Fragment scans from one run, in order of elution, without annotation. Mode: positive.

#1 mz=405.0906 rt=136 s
327.078 : 100
328.082 : 23
233.037 : 12
153.071 : 10
251.047 : 9
215.024 : 3
229.100 : 3
154.071 : 3
329.085 : 2
325.202 : 2

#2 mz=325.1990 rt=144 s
325.199 : 100
233.036 : 81
251.047 : 78
153.070 : 78
152.062 : 68
215.025 : 43
186.927 : 22
228.092 : 20
229.102 : 16
168.059 : 14
195.080 : 12
234.041 : 12
154.074 : 12
167.087 : 10
171.078 : 10
175.012 : 9
179.086 : 8
227.085 : 8
155.068 : 7
179.054 : 7
223.072 : 7
252.050 : 7
169.065 : 6
168.917 : 6
170.075 : 6
205.063 : 6
187.027 : 5

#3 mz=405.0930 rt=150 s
327.078 : 100
328.082 : 22
233.037 : 12
153.070 : 9
251.047 : 9
215.026 : 4
152.063 : 3
329.083 : 3
229.101 : 3
228.093 : 2
171.081 : 2

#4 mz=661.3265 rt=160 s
321.240 : 100
363.076 : 38
322.244 : 24
364.082 : 8
323.247 : 4
319.226 : 3

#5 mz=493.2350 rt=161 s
355.216 : 100
337.205 : 65
259.123 : 32
319.195 : 18
356.218 : 14
338.207 : 13
373.226 : 11
241.116 : 7
339.203 : 6
223.103 : 5
415.224 : 5
374.233 : 5
355.165 : 5
341.097 : 5
357.221 : 5
433.028 : 4

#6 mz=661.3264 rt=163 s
321.240 : 100
363.075 : 42
322.245 : 21
364.082 : 8
343.221 : 6
322.209 : 3
319.226 : 3
323.145 : 3
323.245 : 3
365.141 : 3
627.442 : 3
325.198 : 2

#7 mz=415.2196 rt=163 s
341.094 : 100
337.206 : 30
355.216 : 14
259.119 : 8
247.051 : 8
319.194 : 7
338.204 : 7
152.062 : 6
228.090 : 6
223.099 : 5
241.113 : 5
265.062 : 4
165.071 : 4
251.046 : 3
233.034 : 2
167.085 : 2
323.085 : 2
166.077 : 2
356.228 : 2

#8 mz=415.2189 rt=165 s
341.094 : 100
337.205 : 26
355.215 : 24
259.120 : 9
241.112 : 7
319.198 : 7
338.212 : 6
247.053 : 6
167.083 : 5
152.062 : 4
233.035 : 4
223.102 : 4
165.070 : 4
356.217 : 3
229.040 : 2
224.107 : 2

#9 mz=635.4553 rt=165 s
341.094 : 100
355.216 : 98
337.205 : 37
339.215 : 18
356.221 : 13
259.120 : 11
373.224 : 11
321.241 : 8
338.209 : 8
295.153 : 7
342.098 : 6
295.120 : 5
633.322 : 4
357.225 : 4
293.137 : 4
241.108 : 3
293.173 : 3
297.249 : 3
319.200 : 3
297.134 : 3
374.230 : 3
337.125 : 2
296.118 : 2
335.234 : 2
339.144 : 2
633.400 : 2
365.180 : 2

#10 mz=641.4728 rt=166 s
341.093 : 100
343.222 : 41
342.096 : 23
344.227 : 7
605.450 : 4
639.390 : 4
340.215 : 4
343.101 : 3
361.234 : 3
355.211 : 2
339.217 : 2
603.456 : 2
341.206 : 2

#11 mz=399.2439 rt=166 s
341.094 : 100
321.234 : 41
339.158 : 18
342.093 : 15
339.236 : 15
303.216 : 13
322.234 : 13
357.249 : 7
340.244 : 7
265.062 : 6
165.069 : 6
323.229 : 6
323.146 : 5
152.062 : 5
341.236 : 4
247.051 : 4
340.167 : 3
243.143 : 3
304.223 : 3
251.047 : 3
321.169 : 3
241.070 : 3
261.154 : 3
209.077 : 3
229.043 : 3

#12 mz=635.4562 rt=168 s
341.094 : 100
355.216 : 94
337.204 : 42
356.220 : 23
339.213 : 16
259.121 : 11
338.208 : 9
295.115 : 8
373.224 : 7
635.460 : 7
339.136 : 5
295.152 : 5
357.220 : 4
633.324 : 4
241.109 : 4
319.194 : 4
335.125 : 3
335.218 : 3
342.096 : 3
167.087 : 3
340.218 : 3
321.207 : 3
374.232 : 2
296.153 : 2
363.072 : 2
293.143 : 2
295.190 : 2

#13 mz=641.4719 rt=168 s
341.094 : 100
343.223 : 37
342.096 : 22
344.226 : 7
343.098 : 4
605.448 : 2
603.464 : 2
639.391 : 2

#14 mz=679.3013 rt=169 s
339.215 : 100
343.222 : 32
340.217 : 19
341.092 : 15
337.105 : 11
353.227 : 9
344.227 : 8
341.215 : 7
339.139 : 5
337.207 : 5
321.238 : 5
353.175 : 5
677.353 : 5
365.135 : 4
341.160 : 4
379.177 : 4
336.221 : 4
355.222 : 4
335.219 : 3
349.281 : 3
209.079 : 3
381.154 : 3
363.073 : 2
338.106 : 2
383.176 : 2
335.170 : 2
342.095 : 2
379.279 : 2

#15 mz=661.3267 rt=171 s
321.241 : 100
363.076 : 45
322.244 : 19
364.080 : 8
323.243 : 2

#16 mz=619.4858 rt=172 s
540.006 : 100
477.991 : 46
558.018 : 36
393.969 : 23
455.985 : 19
279.195 : 17
475.991 : 16
413.980 : 13
331.953 : 12
415.972 : 11
351.961 : 9
339.232 : 8
289.943 : 8
321.236 : 7
541.011 : 7
279.119 : 6
457.986 : 6
373.963 : 5
602.028 : 5
281.177 : 5
333.949 : 4
269.937 : 4
279.153 : 4
617.375 : 4
290.931 : 4
363.074 : 4
416.963 : 3
283.148 : 3

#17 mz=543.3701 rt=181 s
411.325 : 100
412.331 : 30
337.255 : 29
227.141 : 15
429.342 : 15
213.169 : 14
413.338 : 11
319.245 : 11
301.143 : 9
295.240 : 8
159.115 : 8
228.183 : 8
430.339 : 8
243.175 : 7
209.131 : 7
211.146 : 6
227.181 : 6
161.131 : 6
215.178 : 6
185.132 : 5
145.102 : 5
199.150 : 5

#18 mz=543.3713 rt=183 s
411.326 : 100
412.331 : 27
429.337 : 15
319.240 : 13
317.249 : 10
337.250 : 9
227.144 : 9
430.335 : 6
228.235 : 6
227.180 : 6
211.151 : 6
199.145 : 6
209.133 : 6
301.214 : 5
145.100 : 5
225.165 : 4
543.377 : 4
159.116 : 4
338.256 : 4
295.245 : 4
195.100 : 4
239.177 : 4
487.338 : 4
356.269 : 4
245.153 : 3
303.226 : 3
147.115 : 3
171.097 : 3

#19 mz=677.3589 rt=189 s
377.092 : 100
323.255 : 20
378.095 : 20
677.356 : 11
345.234 : 7
323.218 : 4
379.099 : 3
324.264 : 3
323.147 : 3
375.248 : 3
325.203 : 3
321.168 : 3
321.240 : 3

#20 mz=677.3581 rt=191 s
377.091 : 100
378.094 : 27
323.256 : 27
677.353 : 16
324.256 : 7
323.221 : 4
345.237 : 4
323.147 : 4
325.164 : 3
395.104 : 2
379.098 : 2
321.240 : 2
325.196 : 2

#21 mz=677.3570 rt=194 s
377.091 : 100
323.255 : 22
378.095 : 19
323.218 : 6
324.260 : 6
345.238 : 4
323.149 : 3
379.097 : 3
677.357 : 2
395.099 : 2

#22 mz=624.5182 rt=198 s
622.029 : 100
540.005 : 12
477.990 : 5
558.018 : 3
393.971 : 3
455.988 : 3
475.994 : 2
325.235 : 2

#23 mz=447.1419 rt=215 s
369.125 : 100
370.126 : 33
444.335 : 13
166.078 : 9
261.069 : 7
445.333 : 6
165.068 : 5
180.093 : 5
181.101 : 4
199.114 : 3

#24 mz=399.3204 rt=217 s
201.164 : 100
357.279 : 85
147.116 : 75
161.132 : 64
149.132 : 55
163.147 : 52
175.146 : 51
215.181 : 50
159.114 : 47
189.164 : 36
275.199 : 33

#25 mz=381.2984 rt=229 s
381.298 : 100
166.079 : 8
305.218 : 6
180.094 : 6
339.246 : 6
379.303 : 6
165.070 : 6
379.169 : 5

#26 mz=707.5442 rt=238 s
395.277 : 100
335.257 : 37
396.280 : 24
393.309 : 7
336.261 : 7
705.382 : 7
381.260 : 5
397.225 : 3
397.280 : 3
337.165 : 2

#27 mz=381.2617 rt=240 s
381.262 : 100
323.148 : 6

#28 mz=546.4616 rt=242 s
546.459 : 100
181.090 : 16

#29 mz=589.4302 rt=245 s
589.426 : 100
586.394 : 7
197.084 : 6
587.378 : 6

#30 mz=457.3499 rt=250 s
457.351 : 100
369.279 : 10
303.186 : 10
195.099 : 7
363.188 : 6
177.163 : 6
395.217 : 5
381.195 : 4
345.172 : 4
181.082 : 4
293.141 : 4
296.289 : 4
145.100 : 3
267.159 : 3
309.134 : 3
249.109 : 3

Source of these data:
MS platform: maXis
This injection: method: LC-MS/MS, maXis Q-ToF, positive mode; run type: standard; material: synthetic acyl ester mixture with fatty acid C14:0
Title: Synthetic mixtures of acyl esters
Repository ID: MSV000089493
